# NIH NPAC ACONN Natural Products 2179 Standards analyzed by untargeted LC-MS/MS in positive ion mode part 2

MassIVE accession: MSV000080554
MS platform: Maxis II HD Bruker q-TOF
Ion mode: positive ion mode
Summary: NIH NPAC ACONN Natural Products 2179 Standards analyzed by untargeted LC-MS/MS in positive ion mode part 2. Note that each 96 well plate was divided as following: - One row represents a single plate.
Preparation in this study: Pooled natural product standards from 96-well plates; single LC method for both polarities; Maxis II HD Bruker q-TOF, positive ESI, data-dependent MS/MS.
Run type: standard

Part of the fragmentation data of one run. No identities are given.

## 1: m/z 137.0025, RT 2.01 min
125.008[18] | 118.998[12] | 116.006[29] | 104.014[37] | 102.952[11] | 95.997[68] | 95.080[9] | 95.009[100] | 86.993[76] | 86.002[21].

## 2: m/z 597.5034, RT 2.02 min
565.964[12] | 537.503[13] | 529.001[15] | 528.497[100] | 519.492[29] | 507.505[7] | 498.492[10] | 172.995[11] | 170.957[8] | 154.987[16].

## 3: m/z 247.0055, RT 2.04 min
187.003[39] | 186.929[52] | 171.905[32] | 168.991[23] | 168.919[22] | 159.007[100] | 143.983[23] | 143.012[35] | 140.996[15] | 125.002[29].

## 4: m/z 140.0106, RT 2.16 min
124.998[16] | 124.961[11] | 119.020[10] | 118.993[10] | 109.011[9] | 107.009[11] | 106.974[9] | 99.004[39] | 97.008[100] | 80.992[8].

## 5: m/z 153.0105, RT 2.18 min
141.015[30] | 140.980[35] | 123.007[21] | 122.971[13] | 118.017[12] | 110.020[17] | 108.989[10] | 101.013[17] | 97.007[100] | 78.996[42].

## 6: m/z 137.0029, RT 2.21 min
116.004[20] | 107.988[11] | 104.013[100] | 95.997[62] | 95.009[88] | 87.999[10] | 86.993[93] | 86.003[50] | 78.013[24] | 77.990[8].

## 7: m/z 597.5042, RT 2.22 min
537.502[14] | 529.000[31] | 528.501[100] | 520.000[12] | 519.490[35] | 507.501[17] | 498.499[14] | 451.495[12] | 172.997[11] | 170.960[12].

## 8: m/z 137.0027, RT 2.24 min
116.007[9] | 108.010[9] | 104.015[42] | 97.009[13] | 95.998[71] | 95.009[100] | 86.993[37] | 86.004[36] | 77.989[18] | 76.999[11].

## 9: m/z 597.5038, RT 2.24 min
565.964[13] | 545.478[9] | 537.509[13] | 529.497[15] | 529.004[25] | 528.500[100] | 519.486[26] | 507.498[10] | 154.987[11] | 136.977[9].

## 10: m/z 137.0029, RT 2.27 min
116.009[11] | 104.013[44] | 99.007[6] | 95.999[96] | 95.010[100] | 87.992[6] | 86.994[67] | 86.003[24] | 77.988[23] | 77.002[10].

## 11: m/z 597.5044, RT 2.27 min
537.505[14] | 529.496[16] | 529.002[16] | 528.495[100] | 519.996[10] | 519.490[34] | 507.498[17] | 451.491[13] | 395.485[13] | 172.996[10].

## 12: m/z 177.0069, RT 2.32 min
125.010[17] | 118.000[12] | 117.005[14] | 116.006[21] | 105.010[10] | 104.014[41] | 96.005[32] | 95.009[100] | 86.993[12] | 86.003[39].

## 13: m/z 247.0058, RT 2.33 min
189.915[31] | 187.003[70] | 186.928[64] | 171.903[75] | 168.993[35] | 168.917[31] | 159.007[100] | 153.895[36] | 143.984[34] | 143.013[60].

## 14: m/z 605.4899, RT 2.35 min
546.484[21] | 545.992[29] | 545.490[96] | 281.137[26] | 188.972[16] | 179.072[18] | 170.958[100] | 155.934[16] | 152.949[56] | 137.924[20].

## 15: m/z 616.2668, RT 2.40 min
337.100[13] | 321.130[47] | 319.135[13] | 318.133[32] | 309.120[17] | 297.065[16] | 282.147[18] | 281.139[100] | 180.073[26] | 179.068[30].

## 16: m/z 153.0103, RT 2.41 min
141.986[22] | 141.018[51] | 140.978[44] | 110.018[16] | 109.011[15] | 108.959[14] | 104.996[18] | 97.007[100] | 90.981[19] | 78.997[40].

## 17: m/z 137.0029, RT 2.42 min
125.011[7] | 116.007[13] | 106.997[5] | 104.013[24] | 95.999[45] | 95.008[89] | 86.993[100] | 86.003[13] | 78.989[6] | 77.989[23].

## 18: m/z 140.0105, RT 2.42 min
124.965[29] | 122.988[23] | 117.017[28] | 115.004[17] | 107.960[18] | 99.004[73] | 97.007[100] | 88.990[27] | 79.021[34] | 78.991[27].

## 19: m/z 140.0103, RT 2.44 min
131.997[12] | 130.965[13] | 124.964[43] | 119.009[14] | 106.964[14] | 99.004[71] | 98.027[12] | 97.007[100] | 80.991[20] | 78.995[11].

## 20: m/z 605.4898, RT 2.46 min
575.498[11] | 565.956[12] | 545.995[18] | 545.489[69] | 247.930[11] | 188.967[14] | 170.958[100] | 168.963[12] | 155.934[19] | 152.945[36].

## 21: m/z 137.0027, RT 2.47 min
125.009[10] | 104.014[52] | 96.998[10] | 95.999[92] | 95.009[100] | 87.994[11] | 86.994[72] | 86.002[19] | 77.987[32] | 76.998[12].

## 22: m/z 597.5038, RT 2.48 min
565.959[10] | 545.959[10] | 537.500[7] | 528.995[10] | 528.493[100] | 520.003[8] | 519.492[24] | 395.485[8] | 321.936[6] | 136.973[8].

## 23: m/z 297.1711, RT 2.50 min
236.985[100] | 218.976[16] | 194.994[16] | 181.087[50] | 176.985[26] | 153.091[34] | 151.075[29] | 138.067[13] | 109.066[13] | 105.044[14].

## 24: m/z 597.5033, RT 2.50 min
537.497[16] | 529.000[10] | 528.498[100] | 520.152[24] | 519.493[29] | 507.503[16] | 498.486[14] | 472.504[9] | 424.128[12] | 154.985[15].

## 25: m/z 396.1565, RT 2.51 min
380.160[44] | 378.147[48] | 362.151[50] | 267.115[40] | 252.103[84] | 224.106[100] | 198.092[65] | 185.072[59] | 184.075[40] | 151.051[40].

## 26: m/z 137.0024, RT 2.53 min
125.013[14] | 116.005[17] | 104.015[100] | 95.999[69] | 95.009[99] | 87.990[12] | 86.993[45] | 86.003[21] | 77.987[36] | 77.002[13].

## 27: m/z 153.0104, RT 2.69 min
142.978[12] | 141.990[14] | 141.018[47] | 140.979[22] | 118.015[31] | 104.992[15] | 101.013[30] | 97.007[100] | 90.977[12] | 78.995[47].

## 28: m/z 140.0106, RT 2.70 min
125.962[16] | 125.008[13] | 119.016[10] | 106.944[12] | 99.001[62] | 97.007[100] | 88.985[17] | 80.986[15] | 80.024[11] | 78.997[23].

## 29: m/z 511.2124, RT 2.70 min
434.171[48] | 433.204[35] | 339.048[32] | 321.052[100] | 279.037[89] | 261.028[36] | 237.029[57] | 201.162[26] | 187.148[23] | 121.100[26].

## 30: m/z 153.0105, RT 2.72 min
141.016[25] | 140.982[21] | 123.009[18] | 108.989[19] | 104.961[13] | 101.014[16] | 97.008[100] | 90.978[20] | 78.997[46] | 74.929[14].

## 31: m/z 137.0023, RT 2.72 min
116.005[22] | 104.014[41] | 102.952[5] | 95.999[56] | 95.009[100] | 86.993[52] | 86.002[7] | 80.014[5] | 77.987[17] | 77.002[5].

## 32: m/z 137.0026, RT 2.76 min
125.008[8] | 116.005[17] | 104.014[68] | 97.008[10] | 95.998[85] | 95.009[100] | 87.999[13] | 86.993[64] | 86.003[32] | 77.987[31].

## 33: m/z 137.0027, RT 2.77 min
125.011[10] | 116.006[18] | 109.988[4] | 104.013[34] | 97.002[16] | 95.999[71] | 95.008[83] | 86.993[100] | 86.004[30] | 77.989[17].

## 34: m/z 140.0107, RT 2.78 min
124.965[20] | 122.988[17] | 117.014[20] | 99.003[100] | 98.984[16] | 97.008[99] | 96.006[14] | 89.994[12] | 80.994[17] | 78.995[29].

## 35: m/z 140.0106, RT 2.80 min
127.953[15] | 125.973[16] | 124.966[20] | 110.005[23] | 99.996[19] | 99.002[35] | 97.009[100] | 90.986[17] | 80.991[33] | 78.997[27].

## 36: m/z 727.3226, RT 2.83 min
365.171[23] | 364.167[100] | 308.103[15] | 267.113[4] | 252.101[12] | 214.122[5] | 213.115[10] | 212.109[4] | 199.094[5] | 198.092[29].

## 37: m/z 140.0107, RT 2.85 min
125.975[21] | 124.999[38] | 124.962[86] | 117.014[22] | 111.012[19] | 99.004[38] | 97.008[100] | 80.992[20] | 80.031[24] | 78.998[34].

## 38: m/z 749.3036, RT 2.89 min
426.139[2] | 388.163[6] | 387.151[16] | 386.149[100] | 365.173[3] | 364.167[11] | 313.125[3] | 241.091[2] | 213.115[3].

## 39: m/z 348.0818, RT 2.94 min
281.021[16] | 239.027[63] | 221.016[57] | 203.005[32] | 189.090[11] | 179.023[100] | 161.013[63] | 143.003[50] | 128.063[13] | 124.991[22].

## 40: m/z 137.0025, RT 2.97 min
125.009[14] | 116.007[23] | 105.003[8] | 104.016[55] | 95.998[67] | 95.009[94] | 87.998[9] | 86.992[100] | 86.004[44] | 77.988[57].

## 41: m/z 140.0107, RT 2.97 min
136.959[9] | 124.966[26] | 110.011[45] | 106.956[13] | 99.003[47] | 97.007[100] | 88.995[18] | 80.991[32] | 79.985[20] | 79.000[14].

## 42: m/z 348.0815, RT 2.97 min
239.026[36] | 223.009[11] | 221.017[38] | 203.009[17] | 181.085[9] | 179.024[100] | 161.012[61] | 143.000[42] | 124.993[22] | 85.029[15].

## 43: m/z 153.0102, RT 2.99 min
141.014[17] | 139.001[18] | 123.008[19] | 104.997[50] | 102.014[16] | 101.014[26] | 97.008[100] | 79.021[18] | 78.998[17] | 74.931[29].

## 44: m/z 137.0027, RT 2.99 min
116.007[10] | 107.995[6] | 105.008[7] | 104.014[40] | 95.998[100] | 95.009[81] | 87.994[7] | 86.994[48] | 86.002[25] | 77.982[7].

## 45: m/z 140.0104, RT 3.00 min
125.002[25] | 119.017[15] | 110.010[22] | 108.996[20] | 108.967[18] | 104.013[15] | 99.001[100] | 97.008[49] | 80.992[27] | 78.995[29].

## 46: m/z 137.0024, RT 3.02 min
125.012[9] | 116.004[19] | 104.014[44] | 97.004[9] | 95.998[51] | 95.009[100] | 87.929[6] | 86.993[71] | 86.002[12] | 77.988[20].

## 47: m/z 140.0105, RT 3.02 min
127.954[12] | 126.982[17] | 125.970[21] | 125.001[26] | 124.967[15] | 110.011[20] | 109.018[14] | 99.003[100] | 98.982[12] | 97.007[50].

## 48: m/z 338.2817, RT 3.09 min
338.283[100] | 226.154[35] | 199.971[3] | 197.977[3] | 166.137[4] | 154.134[6] | 142.085[10] | 125.107[6] | 116.071[8] | 97.076[4].

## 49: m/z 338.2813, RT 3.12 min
338.281[100] | 261.112[10] | 226.157[28] | 217.976[8] | 215.987[19] | 199.976[8] | 142.086[10] | 119.960[17] | 116.071[12] | 101.948[10].

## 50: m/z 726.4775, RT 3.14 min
726.479[100] | 533.390[10] | 515.382[7] | 437.340[15] | 176.092[72] | 158.081[29] | 140.071[9] | 126.055[22] | 98.060[8] | 72.044[8].

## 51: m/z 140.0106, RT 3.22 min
124.962[12] | 108.997[9] | 104.958[17] | 99.002[92] | 97.007[100] | 88.991[35] | 80.991[21] | 79.023[13] | 78.997[15] | 70.939[5].

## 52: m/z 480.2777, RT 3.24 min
403.269[20] | 402.266[100] | 385.258[11] | 384.256[64] | 366.244[16] | 338.253[6] | 206.119[15] | 166.086[23] | 138.092[14] | 96.044[10].

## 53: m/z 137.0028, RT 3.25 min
116.004[12] | 107.988[12] | 104.014[53] | 97.003[10] | 95.998[99] | 95.009[100] | 88.000[6] | 86.993[77] | 86.005[45] | 77.984[13].

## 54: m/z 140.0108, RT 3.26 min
127.989[19] | 125.972[11] | 125.947[13] | 124.967[20] | 118.998[25] | 107.008[19] | 99.003[100] | 97.008[50] | 88.991[17] | 80.992[13].

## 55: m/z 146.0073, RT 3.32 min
134.918[27] | 116.913[37] | 108.959[39] | 104.017[44] | 96.006[24] | 88.967[29] | 87.999[32] | 86.993[54] | 72.936[100] | 71.005[34].

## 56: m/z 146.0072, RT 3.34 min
134.923[24] | 104.015[58] | 95.997[63] | 95.009[100] | 91.948[21] | 90.946[30] | 88.973[20] | 87.090[21] | 86.992[34] | 72.937[27].

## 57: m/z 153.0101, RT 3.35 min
141.022[29] | 123.085[14] | 123.010[13] | 118.019[26] | 110.023[12] | 104.994[13] | 97.006[100] | 90.938[19] | 87.907[13] | 74.932[16].

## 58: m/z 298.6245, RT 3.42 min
280.086[100] | 268.079[38] | 232.084[77] | 226.075[36] | 226.040[40] | 214.075[38] | 212.023[57] | 187.030[38] | 135.117[43] | 91.054[51].

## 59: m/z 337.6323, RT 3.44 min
298.099[74] | 286.097[68] | 280.086[100] | 268.087[51] | 256.085[35] | 232.082[48] | 230.033[31] | 135.117[55] | 119.086[43] | 107.084[67].

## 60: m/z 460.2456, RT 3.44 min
441.281[32] | 432.303[27] | 425.250[76] | 424.246[100] | 406.235[20] | 372.134[19] | 321.193[20] | 320.190[36] | 259.169[19] | 246.114[33].
